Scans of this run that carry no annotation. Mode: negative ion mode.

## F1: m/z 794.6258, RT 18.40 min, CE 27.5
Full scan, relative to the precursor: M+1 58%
strong (>30%): 779.6006
medium (5-30%): 91.9724 91.9783 219.0675 251.0306 342.9039 498.2592 633.9789 764.5768 794.6219

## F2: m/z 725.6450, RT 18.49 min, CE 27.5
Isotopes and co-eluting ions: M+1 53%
strong (>30%): 61.9882 91.9721 91.9781
medium (5-30%): 61.9855 77.9864 102.0914 120.0078 126.8975 136.1084 181.1991

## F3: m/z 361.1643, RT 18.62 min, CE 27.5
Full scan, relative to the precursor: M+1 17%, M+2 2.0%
strong (>30%): 221.1553 236.1059
medium (5-30%): 71.0139 91.9775 220.1481 293.1755

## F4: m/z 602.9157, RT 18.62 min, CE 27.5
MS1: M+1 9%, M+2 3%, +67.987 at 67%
strong (>30%): 51.9823 57.0690 68.9229 91.9730 91.9788 112.0060 112.9871 353.3900

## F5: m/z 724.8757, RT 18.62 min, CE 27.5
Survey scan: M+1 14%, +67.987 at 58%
strong (>30%): 59.0498 65.0853 91.9726 91.9777 112.9873 196.8451 431.1306 705.2709

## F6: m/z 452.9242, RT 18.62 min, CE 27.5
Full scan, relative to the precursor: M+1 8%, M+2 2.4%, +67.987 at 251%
strong (>30%): 91.9753 112.9873
medium (5-30%): 57.7418 79.3371 95.1386 124.6843 129.7156 285.7243

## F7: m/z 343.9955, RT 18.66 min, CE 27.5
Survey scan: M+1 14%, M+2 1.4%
strong (>30%): 91.9756 142.1225 256.0154 300.0049 343.9950
medium (5-30%): 82.9754

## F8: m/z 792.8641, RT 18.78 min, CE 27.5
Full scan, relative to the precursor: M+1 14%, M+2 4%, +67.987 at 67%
strong (>30%): 91.9780 112.9871 180.9753 248.9608 480.1165 762.2806
medium (5-30%): 102.9597 244.0635 689.7751

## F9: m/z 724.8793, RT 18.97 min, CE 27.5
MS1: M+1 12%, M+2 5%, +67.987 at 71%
strong (>30%): 70.9452 89.9717 91.9726 215.9671 227.8634 248.9597 532.2542

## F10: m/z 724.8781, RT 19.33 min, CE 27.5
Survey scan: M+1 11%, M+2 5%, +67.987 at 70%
strong (>30%): 64.9392 73.0225 91.9723 91.9782 105.9233 177.8656 218.2001 401.4277 721.4771

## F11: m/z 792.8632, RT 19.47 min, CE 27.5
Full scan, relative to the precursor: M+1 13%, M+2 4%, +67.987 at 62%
strong (>30%): 91.9721 91.9777 112.9873 172.1110 248.9617 316.9475 779.8513

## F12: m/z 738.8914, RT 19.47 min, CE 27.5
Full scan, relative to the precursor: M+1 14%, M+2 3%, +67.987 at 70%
strong (>30%): 77.9988 90.0518 90.0999 91.9718 91.9778 112.9872 236.1328 346.0466 530.8889 592.1481

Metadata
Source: Mus musculus
MS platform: Thermo Q Exactive Orbitrap
Study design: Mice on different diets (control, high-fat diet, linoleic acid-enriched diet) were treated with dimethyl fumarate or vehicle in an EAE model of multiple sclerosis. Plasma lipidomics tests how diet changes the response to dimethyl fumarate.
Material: blood plasma
Treatment: vehicle
Medium: linoleic acid-enriched diet
Run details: diet: LA; sample source: Plasma
Data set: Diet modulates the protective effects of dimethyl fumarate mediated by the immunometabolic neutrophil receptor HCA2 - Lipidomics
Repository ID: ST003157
